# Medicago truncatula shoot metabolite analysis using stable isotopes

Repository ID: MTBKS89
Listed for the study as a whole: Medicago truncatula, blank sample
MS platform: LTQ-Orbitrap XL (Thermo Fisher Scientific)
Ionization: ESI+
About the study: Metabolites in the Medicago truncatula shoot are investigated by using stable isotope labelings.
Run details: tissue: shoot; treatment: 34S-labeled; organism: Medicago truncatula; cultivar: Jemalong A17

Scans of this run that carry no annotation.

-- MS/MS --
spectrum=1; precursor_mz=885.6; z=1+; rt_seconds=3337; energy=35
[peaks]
- (547.3,43)
- (575.4,3)
- (579.3,4)
- (607.3,100)
- (857.6,18)

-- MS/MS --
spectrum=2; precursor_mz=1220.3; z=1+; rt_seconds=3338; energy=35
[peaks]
- (341.1,6)
- (355.1,34)
- (356.1,6)
- (371.1,12)
- (429.1,88)
- (430.1,25)
- (445.0,10)
- (502.9,49)
- (503.9,19)
- (518.9,6)
- (576.8,7)
- (650.7,5)
- (946.6,4)
- (1168.7,4)
- (1183.2,5)
- (1184.4,100)
- (1185.6,78)
- (1186.6,8)

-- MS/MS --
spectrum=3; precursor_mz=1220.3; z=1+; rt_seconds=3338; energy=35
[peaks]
- (355.1,22)
- (429.1,18)
- (503.1,12)
- (772.6,8)
- (859.8,7)
- (892.9,9)
- (902.5,9)
- (942.6,37)
- (943.7,18)
- (979.3,7)
- (1006.7,8)
- (1090.1,18)
- (1163.6,11)
- (1174.6,15)
- (1175.6,12)
- (1184.5,100)
- (1185.6,6)
- (1204.0,6)

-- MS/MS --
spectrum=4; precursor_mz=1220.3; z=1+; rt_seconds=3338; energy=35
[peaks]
- (383.5,14)
- (607.5,11)
- (705.6,24)
- (727.6,24)
- (785.3,11)
- (839.5,15)
- (857.1,13)
- (871.4,16)
- (919.1,21)
- (932.7,15)
- (941.8,100)
- (990.1,13)
- (1005.3,30)
- (1006.3,14)
- (1105.7,25)
- (1106.7,12)
- (1131.8,12)
- (1201.5,20)

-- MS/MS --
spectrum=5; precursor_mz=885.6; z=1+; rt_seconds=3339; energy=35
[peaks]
- (547.4,45)
- (575.4,3)
- (579.4,3)
- (607.4,100)
- (857.6,18)

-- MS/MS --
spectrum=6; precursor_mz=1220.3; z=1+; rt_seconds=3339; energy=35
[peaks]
- (341.0,10)
- (355.3,15)
- (357.3,15)
- (429.2,55)
- (503.8,29)
- (505.1,12)
- (772.3,14)
- (777.9,12)
- (859.2,14)
- (892.0,9)
- (944.8,9)
- (964.7,14)
- (978.2,17)
- (1165.9,10)
- (1172.3,18)
- (1186.3,100)
- (1187.1,25)
- (1205.4,13)

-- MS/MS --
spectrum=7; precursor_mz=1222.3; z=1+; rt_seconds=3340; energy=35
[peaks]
- (341.0,8)
- (355.0,41)
- (356.1,10)
- (371.1,11)
- (429.1,100)
- (430.1,27)
- (444.9,14)
- (446.1,7)
- (503.0,60)
- (504.0,15)
- (518.8,5)
- (576.6,8)
- (724.5,6)
- (1168.7,5)
- (1183.5,9)
- (1184.4,86)
- (1185.5,94)
- (1186.7,13)

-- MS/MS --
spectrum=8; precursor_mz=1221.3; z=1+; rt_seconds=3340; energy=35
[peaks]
- (567.3,10)
- (607.8,9)
- (675.3,9)
- (865.6,15)
- (870.4,12)
- (890.0,27)
- (940.6,63)
- (941.8,43)
- (942.7,97)
- (943.6,32)
- (951.1,20)
- (1005.5,24)
- (1007.6,14)
- (1135.4,9)
- (1162.3,9)
- (1174.5,21)
- (1184.4,100)
- (1188.5,13)

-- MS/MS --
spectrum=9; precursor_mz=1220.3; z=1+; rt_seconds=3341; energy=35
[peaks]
- (706.5,10)
- (771.3,31)
- (786.7,7)
- (857.9,6)
- (884.2,11)
- (913.7,8)
- (940.3,16)
- (941.5,100)
- (942.2,21)
- (942.9,31)
- (957.7,12)
- (965.8,7)
- (1005.5,9)
- (1071.6,23)
- (1072.5,9)
- (1173.6,28)
- (1174.6,22)
- (1201.8,31)

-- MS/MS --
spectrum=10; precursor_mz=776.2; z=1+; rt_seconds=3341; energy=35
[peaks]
- (281.3,24)
- (355.1,15)
- (429.1,20)
- (445.0,19)
- (495.4,62)
- (496.4,15)
- (497.5,14)
- (502.9,27)
- (519.1,31)
- (521.5,66)
- (522.5,16)
- (613.6,100)
- (614.7,14)
- (687.6,14)
- (740.3,49)
- (740.9,54)
- (757.6,35)
- (758.7,15)

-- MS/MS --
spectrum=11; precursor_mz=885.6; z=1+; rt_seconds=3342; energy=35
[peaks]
- (547.3,47)
- (575.4,3)
- (579.3,4)
- (607.3,100)
- (857.7,18)

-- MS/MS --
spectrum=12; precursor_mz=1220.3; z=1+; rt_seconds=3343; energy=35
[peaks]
- (341.0,6)
- (355.1,42)
- (356.2,10)
- (371.1,13)
- (429.0,97)
- (430.1,30)
- (431.1,9)
- (445.0,15)
- (502.9,57)
- (504.0,21)
- (519.0,7)
- (576.8,7)
- (946.8,6)
- (1168.7,7)
- (1183.5,9)
- (1184.5,100)
- (1185.6,90)
- (1186.7,23)

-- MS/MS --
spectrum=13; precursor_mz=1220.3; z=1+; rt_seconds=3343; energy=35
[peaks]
- (429.0,17)
- (503.2,11)
- (638.8,7)
- (772.6,10)
- (798.7,11)
- (857.9,8)
- (893.9,7)
- (895.1,7)
- (940.2,9)
- (942.0,20)
- (942.7,65)
- (949.8,7)
- (1006.1,14)
- (1174.5,7)
- (1182.6,7)
- (1183.9,25)
- (1184.6,100)
- (1203.9,8)

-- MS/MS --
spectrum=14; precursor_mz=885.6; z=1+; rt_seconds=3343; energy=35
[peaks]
- (547.3,48)
- (575.5,2)
- (579.4,4)
- (607.3,100)
- (857.7,18)

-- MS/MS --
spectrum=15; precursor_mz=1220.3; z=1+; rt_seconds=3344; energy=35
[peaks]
- (631.6,7)
- (705.6,9)
- (771.4,7)
- (808.9,9)
- (831.7,14)
- (857.5,18)
- (895.9,6)
- (931.5,6)
- (939.8,18)
- (941.4,100)
- (942.4,32)
- (959.3,7)
- (1005.2,20)
- (1006.3,21)
- (1019.9,7)
- (1092.8,10)
- (1159.8,14)
- (1201.9,12)

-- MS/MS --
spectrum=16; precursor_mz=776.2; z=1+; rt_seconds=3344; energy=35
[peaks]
- (281.2,56)
- (355.3,23)
- (370.8,26)
- (429.0,14)
- (445.0,36)
- (495.4,63)
- (502.9,38)
- (519.4,35)
- (521.4,56)
- (592.9,17)
- (613.5,100)
- (614.5,32)
- (632.7,12)
- (633.6,13)
- (715.5,24)
- (717.7,21)
- (740.8,76)
- (757.7,67)

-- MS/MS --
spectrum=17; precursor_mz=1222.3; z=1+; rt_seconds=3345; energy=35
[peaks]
- (341.1,9)
- (355.1,36)
- (356.2,11)
- (371.0,12)
- (429.0,100)
- (430.1,28)
- (431.1,6)
- (445.0,21)
- (503.0,73)
- (504.0,18)
- (576.8,7)
- (650.5,9)
- (946.2,5)
- (1169.5,7)
- (1183.7,28)
- (1184.6,86)
- (1185.7,84)
- (1186.8,20)

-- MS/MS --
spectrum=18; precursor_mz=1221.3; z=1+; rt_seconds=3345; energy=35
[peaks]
- (659.6,12)
- (746.1,17)
- (858.4,11)
- (940.4,17)
- (941.6,99)
- (942.7,54)
- (943.5,100)
- (1006.7,13)
- (1090.1,50)
- (1108.1,11)
- (1148.1,15)
- (1174.7,35)
- (1175.3,16)
- (1183.9,32)
- (1184.7,80)
- (1185.6,11)
- (1203.1,25)
- (1203.8,17)

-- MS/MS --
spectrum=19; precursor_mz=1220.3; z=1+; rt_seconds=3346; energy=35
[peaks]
- (469.4,9)
- (519.6,11)
- (705.5,14)
- (797.7,28)
- (801.9,6)
- (857.2,8)
- (882.9,6)
- (886.5,9)
- (939.5,17)
- (941.6,100)
- (942.7,35)
- (1006.3,17)
- (1059.3,7)
- (1072.1,8)
- (1144.5,7)
- (1159.7,12)
- (1173.6,31)
- (1184.6,10)

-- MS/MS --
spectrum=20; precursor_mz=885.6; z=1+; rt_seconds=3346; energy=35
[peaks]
- (547.4,42)
- (575.4,3)
- (579.4,4)
- (607.3,100)
- (857.6,18)

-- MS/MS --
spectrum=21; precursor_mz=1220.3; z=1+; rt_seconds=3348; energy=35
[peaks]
- (429.0,43)
- (430.2,24)
- (503.0,15)
- (607.4,18)
- (675.2,14)
- (745.0,15)
- (798.1,19)
- (861.0,20)
- (878.4,18)
- (921.7,16)
- (937.8,14)
- (941.8,24)
- (943.5,100)
- (944.6,33)
- (1185.2,69)
- (1185.8,39)
- (1191.7,16)
- (1199.3,21)

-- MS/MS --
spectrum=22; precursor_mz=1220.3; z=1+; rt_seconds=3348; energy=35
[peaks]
- (428.9,15)
- (445.2,11)
- (520.3,17)
- (598.7,14)
- (771.5,19)
- (798.5,9)
- (838.9,12)
- (858.9,9)
- (871.4,12)
- (940.3,25)
- (941.5,29)
- (942.6,100)
- (943.5,15)
- (1072.5,12)
- (1114.9,18)
- (1174.0,16)
- (1184.0,79)
- (1184.9,11)

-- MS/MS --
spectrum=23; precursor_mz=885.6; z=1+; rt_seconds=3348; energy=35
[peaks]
- (547.4,45)
- (575.3,3)
- (579.4,3)
- (607.3,100)
- (857.6,17)

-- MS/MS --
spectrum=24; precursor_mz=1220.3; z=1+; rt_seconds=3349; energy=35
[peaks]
- (519.6,6)
- (705.9,7)
- (707.3,8)
- (771.4,7)
- (797.8,9)
- (798.4,9)
- (857.7,10)
- (885.9,8)
- (926.0,6)
- (939.5,6)
- (941.7,100)
- (942.6,27)
- (1005.6,12)
- (1006.6,9)
- (1048.5,5)
- (1071.5,19)
- (1173.8,15)
- (1174.5,5)

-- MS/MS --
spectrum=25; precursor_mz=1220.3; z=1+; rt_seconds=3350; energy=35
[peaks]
- (429.0,10)
- (503.1,16)
- (519.3,4)
- (704.1,4)
- (767.1,6)
- (784.5,5)
- (941.8,12)
- (942.9,13)
- (943.7,9)
- (946.8,9)
- (990.1,4)
- (1047.5,4)
- (1090.2,8)
- (1159.4,5)
- (1175.5,5)
- (1184.2,100)
- (1184.9,40)
- (1203.4,14)

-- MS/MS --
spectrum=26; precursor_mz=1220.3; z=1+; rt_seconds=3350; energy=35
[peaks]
- (429.1,46)
- (430.2,15)
- (503.1,33)
- (504.0,28)
- (643.6,14)
- (727.4,18)
- (743.5,16)
- (764.0,15)
- (798.2,15)
- (873.6,17)
- (940.8,32)
- (942.7,28)
- (943.6,90)
- (944.9,21)
- (989.8,19)
- (1090.3,32)
- (1174.1,14)
- (1185.6,100)

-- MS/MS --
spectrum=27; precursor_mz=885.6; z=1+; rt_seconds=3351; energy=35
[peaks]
- (547.4,49)
- (575.4,3)
- (579.4,4)
- (606.8,10)
- (607.4,100)
- (857.7,19)

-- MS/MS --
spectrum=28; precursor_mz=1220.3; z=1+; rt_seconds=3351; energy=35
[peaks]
- (617.3,6)
- (657.4,6)
- (705.3,9)
- (797.9,5)
- (800.7,4)
- (857.5,9)
- (863.9,5)
- (939.7,7)
- (941.7,100)
- (942.7,21)
- (965.0,6)
- (1005.3,6)
- (1006.2,10)
- (1053.6,4)
- (1069.5,5)
- (1134.3,7)
- (1159.7,5)
- (1174.6,4)

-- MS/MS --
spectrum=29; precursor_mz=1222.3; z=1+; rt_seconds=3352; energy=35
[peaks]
- (341.1,6)
- (355.2,41)
- (356.2,7)
- (370.9,14)
- (429.0,99)
- (430.0,38)
- (431.1,7)
- (445.1,15)
- (502.9,56)
- (504.0,22)
- (576.9,8)
- (650.6,5)
- (814.5,6)
- (1168.5,7)
- (1183.6,13)
- (1184.6,100)
- (1185.6,78)
- (1186.5,29)

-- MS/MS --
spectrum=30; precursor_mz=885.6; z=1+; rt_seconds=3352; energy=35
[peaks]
- (547.4,51)
- (575.5,3)
- (579.5,4)
- (606.8,13)
- (607.4,100)
- (857.6,18)

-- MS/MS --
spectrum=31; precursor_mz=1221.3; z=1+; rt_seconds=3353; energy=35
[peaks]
- (444.9,10)
- (616.8,8)
- (820.5,17)
- (940.1,17)
- (940.8,12)
- (941.6,22)
- (942.7,100)
- (943.8,45)
- (966.0,9)
- (1006.6,38)
- (1090.1,13)
- (1168.4,10)
- (1169.4,10)
- (1175.7,15)
- (1184.1,96)
- (1184.9,10)
- (1200.4,9)
- (1201.2,9)

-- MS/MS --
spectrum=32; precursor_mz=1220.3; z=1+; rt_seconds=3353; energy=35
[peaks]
- (605.2,8)
- (666.7,6)
- (772.5,6)
- (809.5,6)
- (811.5,7)
- (925.5,8)
- (939.3,8)
- (940.6,15)
- (941.7,100)
- (942.5,67)
- (1005.2,42)
- (1006.0,7)
- (1032.1,11)
- (1089.7,5)
- (1105.7,7)
- (1160.3,9)
- (1201.9,9)
- (1220.2,8)

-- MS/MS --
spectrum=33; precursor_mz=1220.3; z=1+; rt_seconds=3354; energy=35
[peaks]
- (341.1,7)
- (355.2,34)
- (356.2,8)
- (371.0,8)
- (429.0,86)
- (430.0,23)
- (445.0,13)
- (503.0,52)
- (504.0,13)
- (518.9,6)
- (577.1,4)
- (650.7,5)
- (724.2,5)
- (962.6,5)
- (1183.6,8)
- (1184.6,100)
- (1185.7,78)
- (1186.9,6)

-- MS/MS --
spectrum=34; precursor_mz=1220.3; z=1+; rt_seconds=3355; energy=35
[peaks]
- (429.0,15)
- (832.3,9)
- (860.4,11)
- (936.6,9)
- (939.9,10)
- (941.6,39)
- (942.7,73)
- (943.5,37)
- (944.2,11)
- (977.5,11)
- (997.6,12)
- (1067.1,14)
- (1090.2,20)
- (1158.9,18)
- (1184.3,100)
- (1185.1,11)
- (1202.7,17)
- (1203.9,28)

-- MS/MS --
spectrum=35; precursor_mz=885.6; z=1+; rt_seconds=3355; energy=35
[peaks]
- (547.4,45)
- (575.4,3)
- (579.4,3)
- (607.3,100)
- (857.7,18)

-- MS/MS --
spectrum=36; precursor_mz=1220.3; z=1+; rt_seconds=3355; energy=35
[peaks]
- (519.4,5)
- (624.5,8)
- (681.2,5)
- (705.7,7)
- (760.4,5)
- (772.5,6)
- (790.8,5)
- (879.7,11)
- (885.9,5)
- (941.6,100)
- (942.6,56)
- (1005.5,6)
- (1056.7,6)
- (1116.9,10)
- (1162.1,5)
- (1174.6,11)
- (1184.1,6)
- (1202.3,7)

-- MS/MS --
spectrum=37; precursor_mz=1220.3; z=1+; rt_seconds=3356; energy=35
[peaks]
- (356.2,19)
- (429.0,19)
- (430.0,17)
- (502.5,16)
- (739.8,18)
- (909.7,13)
- (942.7,26)
- (943.4,26)
- (944.3,43)
- (966.1,16)
- (995.9,16)
- (1004.6,12)
- (1081.2,15)
- (1097.9,16)
- (1167.9,18)
- (1185.9,100)
- (1186.6,49)
- (1200.9,24)

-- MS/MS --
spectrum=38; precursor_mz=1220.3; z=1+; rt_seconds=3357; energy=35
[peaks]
- (341.1,10)
- (355.1,40)
- (356.2,12)
- (370.9,10)
- (429.0,100)
- (430.0,31)
- (445.0,20)
- (446.1,7)
- (502.9,64)
- (504.0,21)
- (518.8,7)
- (576.7,8)
- (946.5,6)
- (1168.6,6)
- (1183.7,17)
- (1184.6,95)
- (1185.6,87)
- (1186.5,23)

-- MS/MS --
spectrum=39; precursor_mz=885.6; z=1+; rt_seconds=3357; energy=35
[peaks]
- (547.3,45)
- (575.4,3)
- (579.4,4)
- (607.3,100)
- (857.6,17)

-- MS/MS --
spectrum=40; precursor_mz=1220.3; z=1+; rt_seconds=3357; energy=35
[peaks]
- (355.1,7)
- (371.5,8)
- (429.3,7)
- (445.1,8)
- (502.8,9)
- (517.4,10)
- (758.3,7)
- (797.6,8)
- (816.0,7)
- (941.7,36)
- (942.7,66)
- (943.6,28)
- (1005.6,24)
- (1090.2,7)
- (1174.7,7)
- (1183.8,31)
- (1184.6,100)
- (1185.7,9)

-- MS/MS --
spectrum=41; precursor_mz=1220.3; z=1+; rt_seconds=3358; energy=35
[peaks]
- (623.3,9)
- (671.0,9)
- (705.5,12)
- (724.7,7)
- (771.8,8)
- (925.8,9)
- (941.6,100)
- (942.8,52)
- (1005.2,15)
- (1006.4,25)
- (1019.8,9)
- (1072.1,8)
- (1075.3,7)
- (1145.9,8)
- (1173.5,17)
- (1184.0,10)
- (1189.8,8)
- (1220.5,10)

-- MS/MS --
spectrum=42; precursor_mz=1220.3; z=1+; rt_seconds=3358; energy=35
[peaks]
- (429.1,31)
- (504.9,14)
- (519.0,10)
- (718.5,12)
- (770.1,10)
- (798.6,12)
- (799.9,8)
- (889.7,12)
- (943.9,23)
- (985.2,10)
- (1008.5,12)
- (1012.1,8)
- (1137.8,8)
- (1141.5,7)
- (1149.8,9)
- (1159.7,9)
- (1185.8,15)
- (1186.6,100)

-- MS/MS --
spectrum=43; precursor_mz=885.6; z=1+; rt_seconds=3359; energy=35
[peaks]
- (547.4,42)
- (548.4,14)
- (575.3,3)
- (579.4,3)
- (607.3,100)
- (608.3,30)
- (857.7,15)
- (858.6,9)

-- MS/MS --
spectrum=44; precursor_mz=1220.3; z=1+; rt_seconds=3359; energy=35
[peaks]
- (372.2,21)
- (430.1,32)
- (447.4,17)
- (502.8,15)
- (906.0,30)
- (942.5,40)
- (943.4,100)
- (959.4,14)
- (990.8,47)
- (1029.6,14)
- (1074.7,13)
- (1091.1,43)
- (1093.5,16)
- (1175.7,14)
- (1184.2,33)
- (1185.2,61)
- (1185.8,54)
- (1186.6,22)

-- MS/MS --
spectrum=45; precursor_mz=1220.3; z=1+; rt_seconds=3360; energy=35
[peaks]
- (429.0,22)
- (503.0,11)
- (576.7,26)
- (773.6,12)
- (778.1,25)
- (878.1,10)
- (941.6,16)
- (942.6,89)
- (1007.6,25)
- (1063.0,16)
- (1065.5,10)
- (1072.7,10)
- (1098.6,13)
- (1118.6,11)
- (1134.9,20)
- (1135.5,19)
- (1184.2,100)
- (1202.5,18)

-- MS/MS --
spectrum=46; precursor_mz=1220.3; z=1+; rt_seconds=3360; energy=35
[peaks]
- (771.4,12)
- (797.6,7)
- (831.9,9)
- (841.4,8)
- (857.7,11)
- (858.5,9)
- (906.2,7)
- (940.4,10)
- (941.7,100)
- (942.7,39)
- (963.8,9)
- (1005.9,11)
- (1024.0,10)
- (1075.7,7)
- (1173.9,9)
- (1183.7,12)
- (1184.8,22)
- (1220.0,13)

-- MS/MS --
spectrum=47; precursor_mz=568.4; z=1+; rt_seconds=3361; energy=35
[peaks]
- (183.2,6)
- (185.2,6)
- (187.3,5)
- (197.2,7)
- (209.2,9)
- (221.2,4)
- (261.3,5)
- (263.3,5)
- (283.3,5)
- (323.2,5)
- (338.3,68)
- (429.4,10)
- (430.5,12)
- (458.5,5)
- (476.3,100)
- (549.7,7)
- (550.5,14)
- (551.3,4)

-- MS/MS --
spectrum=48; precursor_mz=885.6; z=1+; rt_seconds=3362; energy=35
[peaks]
- (547.4,40)
- (548.4,15)
- (575.4,2)
- (579.4,3)
- (607.3,100)
- (608.4,27)
- (857.7,15)
- (858.7,8)

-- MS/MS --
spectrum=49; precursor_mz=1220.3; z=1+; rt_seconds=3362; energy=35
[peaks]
- (353.3,36)
- (355.0,60)
- (429.0,54)
- (502.9,44)
- (717.7,22)
- (724.2,24)
- (742.6,21)
- (782.0,21)
- (831.6,29)
- (941.8,30)
- (942.4,21)
- (944.1,72)
- (1007.5,21)
- (1051.3,38)
- (1090.1,49)
- (1122.0,22)
- (1164.9,24)
- (1185.5,100)

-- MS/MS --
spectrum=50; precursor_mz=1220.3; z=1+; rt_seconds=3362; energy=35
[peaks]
- (429.0,10)
- (503.2,16)
- (535.5,10)
- (543.2,10)
- (706.3,17)
- (790.7,14)
- (941.8,40)
- (942.8,45)
- (943.7,57)
- (946.5,11)
- (1006.3,18)
- (1008.6,11)
- (1072.5,11)
- (1174.7,10)
- (1183.8,27)
- (1184.6,100)
- (1185.7,11)
- (1203.8,11)

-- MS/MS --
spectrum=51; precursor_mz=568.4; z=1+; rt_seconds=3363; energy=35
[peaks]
- (185.2,5)
- (187.2,4)
- (195.3,5)
- (197.3,9)
- (209.3,7)
- (221.3,5)
- (223.2,4)
- (237.3,5)
- (277.3,5)
- (283.4,5)
- (323.2,6)
- (338.2,61)
- (429.4,7)
- (430.3,11)
- (458.5,6)
- (476.3,100)
- (549.5,8)
- (550.5,18)

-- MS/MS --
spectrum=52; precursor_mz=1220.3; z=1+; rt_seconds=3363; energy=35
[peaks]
- (706.6,7)
- (797.9,11)
- (798.5,7)
- (852.8,7)
- (886.0,8)
- (935.1,10)
- (939.5,13)
- (940.5,9)
- (941.5,100)
- (942.7,41)
- (970.4,7)
- (971.5,7)
- (1005.7,30)
- (1044.7,10)
- (1071.7,12)
- (1144.2,10)
- (1173.3,8)
- (1174.7,8)

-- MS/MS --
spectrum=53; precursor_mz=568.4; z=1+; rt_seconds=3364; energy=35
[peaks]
- (197.2,8)
- (209.2,7)
- (221.2,7)
- (239.3,6)
- (277.3,7)
- (282.4,6)
- (309.5,7)
- (310.5,7)
- (337.7,15)
- (338.4,46)
- (339.4,11)
- (429.5,10)
- (430.4,10)
- (475.4,11)
- (476.3,100)
- (477.4,14)
- (549.4,23)
- (550.4,15)

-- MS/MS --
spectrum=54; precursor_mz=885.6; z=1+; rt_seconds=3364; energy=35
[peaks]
- (547.3,45)
- (575.4,3)
- (579.4,3)
- (607.3,100)
- (857.7,17)

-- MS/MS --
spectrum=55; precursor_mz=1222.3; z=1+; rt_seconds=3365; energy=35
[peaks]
- (429.1,31)
- (430.2,22)
- (474.7,22)
- (772.3,15)
- (859.5,15)
- (865.4,12)
- (871.2,11)
- (942.7,53)
- (943.6,60)
- (944.7,15)
- (950.1,15)
- (995.0,21)
- (1007.7,11)
- (1091.9,23)
- (1185.4,100)
- (1198.4,18)
- (1203.7,19)
- (1205.0,15)

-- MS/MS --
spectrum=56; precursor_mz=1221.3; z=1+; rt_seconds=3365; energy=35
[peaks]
- (355.4,11)
- (371.3,22)
- (429.0,15)
- (502.8,13)
- (798.6,21)
- (941.6,34)
- (942.7,41)
- (943.6,58)
- (967.3,12)
- (978.5,13)
- (982.4,12)
- (1006.6,24)
- (1030.9,19)
- (1090.0,22)
- (1184.2,100)
- (1184.8,83)
- (1204.0,15)
- (1221.6,12)

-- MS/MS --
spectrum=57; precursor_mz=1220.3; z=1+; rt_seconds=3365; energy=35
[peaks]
- (469.3,13)
- (588.1,16)
- (625.1,23)
- (642.7,25)
- (737.7,15)
- (797.9,19)
- (840.7,14)
- (905.3,20)
- (939.5,34)
- (941.6,100)
- (942.7,60)
- (1005.3,25)
- (1006.7,30)
- (1054.7,13)
- (1071.6,23)
- (1072.8,13)
- (1173.4,26)
- (1174.3,20)

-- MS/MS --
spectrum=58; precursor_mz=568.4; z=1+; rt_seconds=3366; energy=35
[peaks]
- (187.2,9)
- (197.3,10)
- (209.1,9)
- (237.3,10)
- (310.4,8)
- (319.3,8)
- (337.7,15)
- (338.3,69)
- (339.4,11)
- (427.4,8)
- (429.4,17)
- (430.4,14)
- (475.4,13)
- (476.3,100)
- (477.4,15)
- (549.5,30)
- (550.5,17)
- (551.4,8)

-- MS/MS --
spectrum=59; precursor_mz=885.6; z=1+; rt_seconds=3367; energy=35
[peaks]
- (547.3,47)
- (575.3,3)
- (579.5,3)
- (607.3,100)
- (857.6,17)

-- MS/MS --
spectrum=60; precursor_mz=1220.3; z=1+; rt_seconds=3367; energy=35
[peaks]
- (429.1,9)
- (503.1,4)
- (706.1,3)
- (747.8,4)
- (862.5,4)
- (866.3,4)
- (941.8,15)
- (942.7,17)
- (946.5,4)
- (953.4,6)
- (1058.8,8)
- (1089.6,4)
- (1106.1,4)
- (1168.1,4)
- (1175.2,4)
- (1184.0,41)
- (1184.7,100)
- (1203.8,5)

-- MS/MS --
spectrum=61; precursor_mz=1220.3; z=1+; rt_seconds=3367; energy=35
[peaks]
- (429.1,59)
- (503.3,49)
- (519.7,33)
- (577.3,30)
- (652.0,25)
- (728.2,25)
- (749.6,21)
- (788.8,28)
- (912.8,24)
- (943.6,83)
- (1013.5,52)
- (1090.5,34)
- (1161.8,59)
- (1176.5,25)
- (1185.1,89)
- (1185.7,100)
- (1199.6,22)
- (1204.3,38)

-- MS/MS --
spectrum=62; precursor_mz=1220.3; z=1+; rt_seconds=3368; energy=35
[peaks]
- (425.3,13)
- (607.5,14)
- (657.6,11)
- (669.5,12)
- (705.3,23)
- (798.8,18)
- (885.8,35)
- (900.0,12)
- (927.9,12)
- (939.3,51)
- (941.7,100)
- (942.7,58)
- (945.4,12)
- (959.7,11)
- (978.2,15)
- (1005.6,29)
- (1076.8,25)
- (1220.2,29)

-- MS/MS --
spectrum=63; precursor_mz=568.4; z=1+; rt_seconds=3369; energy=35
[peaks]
- (197.1,11)
- (199.2,6)
- (209.2,9)
- (261.2,5)
- (277.3,7)
- (282.4,6)
- (310.3,6)
- (337.5,6)
- (338.4,48)
- (339.4,8)
- (411.6,6)
- (427.4,5)
- (429.5,10)
- (430.4,9)
- (476.3,100)
- (477.4,14)
- (549.4,22)
- (550.5,14)

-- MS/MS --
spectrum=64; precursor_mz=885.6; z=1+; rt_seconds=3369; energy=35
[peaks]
- (547.4,45)
- (575.4,3)
- (579.5,4)
- (607.3,100)
- (857.7,18)

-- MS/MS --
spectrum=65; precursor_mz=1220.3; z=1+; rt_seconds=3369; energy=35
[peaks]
- (371.0,9)
- (429.3,34)
- (430.2,40)
- (503.2,18)
- (504.4,14)
- (519.1,14)
- (522.2,9)
- (717.6,10)
- (773.5,19)
- (817.8,13)
- (890.0,12)
- (940.5,13)
- (943.7,18)
- (978.0,15)
- (1010.3,15)
- (1185.3,100)
- (1186.0,16)
- (1204.1,14)

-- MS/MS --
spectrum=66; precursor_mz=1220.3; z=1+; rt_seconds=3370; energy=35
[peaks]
- (355.0,7)
- (429.0,22)
- (493.4,6)
- (502.9,10)
- (774.8,4)
- (814.6,3)
- (940.4,4)
- (942.1,14)
- (942.7,17)
- (943.6,10)
- (998.2,5)
- (1006.5,8)
- (1091.3,5)
- (1092.3,4)
- (1167.9,5)
- (1183.9,56)
- (1184.6,100)
- (1188.6,3)

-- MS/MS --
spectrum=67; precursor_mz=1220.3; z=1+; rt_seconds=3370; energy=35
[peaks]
- (543.0,18)
- (705.5,65)
- (761.6,24)
- (776.7,15)
- (798.2,37)
- (843.7,19)
- (903.7,35)
- (904.4,10)
- (939.4,36)
- (941.5,100)
- (942.5,78)
- (1005.8,24)
- (1006.7,38)
- (1046.5,31)
- (1173.8,38)
- (1174.8,53)
- (1185.0,11)
- (1202.1,21)

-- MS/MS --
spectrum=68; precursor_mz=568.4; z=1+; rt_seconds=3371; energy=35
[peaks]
- (183.2,7)
- (185.2,7)
- (187.2,6)
- (197.2,8)
- (209.3,8)
- (235.3,6)
- (237.2,6)
- (337.5,7)
- (338.3,50)
- (339.5,8)
- (411.5,7)
- (427.4,10)
- (429.4,7)
- (430.4,12)
- (476.2,100)
- (477.3,12)
- (549.4,27)
- (550.5,18)

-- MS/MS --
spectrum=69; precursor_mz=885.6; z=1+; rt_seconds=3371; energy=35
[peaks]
- (547.4,43)
- (575.3,3)
- (579.4,4)
- (607.3,100)
- (857.7,18)

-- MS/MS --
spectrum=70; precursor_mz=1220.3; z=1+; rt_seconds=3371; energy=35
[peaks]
- (341.2,7)
- (355.3,17)
- (429.0,9)
- (430.3,19)
- (445.0,13)
- (502.9,7)
- (503.7,21)
- (573.7,5)
- (766.1,7)
- (785.4,7)
- (942.5,14)
- (943.8,13)
- (944.9,10)
- (965.8,7)
- (977.7,6)
- (1162.0,5)
- (1185.5,100)
- (1203.8,11)

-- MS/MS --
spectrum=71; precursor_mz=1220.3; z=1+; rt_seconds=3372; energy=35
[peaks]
- (416.2,10)
- (429.2,24)
- (445.1,14)
- (657.8,8)
- (801.0,11)
- (831.0,13)
- (859.6,8)
- (939.3,11)
- (941.7,18)
- (942.8,46)
- (978.4,13)
- (985.4,11)
- (991.0,10)
- (1006.4,8)
- (1163.5,14)
- (1184.0,41)
- (1184.6,100)
- (1204.2,8)

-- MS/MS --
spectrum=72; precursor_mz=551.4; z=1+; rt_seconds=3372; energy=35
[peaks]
- (175.2,11)
- (197.2,10)
- (209.3,9)
- (223.2,12)
- (265.3,9)
- (275.3,9)
- (279.3,9)
- (295.4,9)
- (333.3,11)
- (345.5,13)
- (359.4,14)
- (397.3,12)
- (411.4,22)
- (429.2,23)
- (451.6,9)
- (477.4,13)
- (495.4,21)
- (533.5,100)

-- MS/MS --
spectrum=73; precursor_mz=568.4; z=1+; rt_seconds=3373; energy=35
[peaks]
- (185.2,7)
- (197.2,8)
- (209.3,13)
- (237.3,7)
- (263.2,7)
- (277.2,7)
- (338.3,61)
- (339.4,9)
- (411.4,9)
- (427.5,8)
- (429.5,13)
- (430.5,12)
- (475.5,7)
- (476.3,100)
- (477.4,10)
- (531.5,7)
- (549.4,33)
- (550.5,15)

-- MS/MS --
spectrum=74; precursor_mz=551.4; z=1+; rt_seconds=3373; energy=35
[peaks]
- (197.2,18)
- (223.2,17)
- (225.1,19)
- (283.3,17)
- (331.4,18)
- (345.3,43)
- (359.5,22)
- (397.5,20)
- (398.3,16)
- (399.5,15)
- (411.4,29)
- (412.4,16)
- (429.3,46)
- (453.6,16)
- (477.5,16)
- (495.4,30)
- (532.7,25)
- (533.5,100)
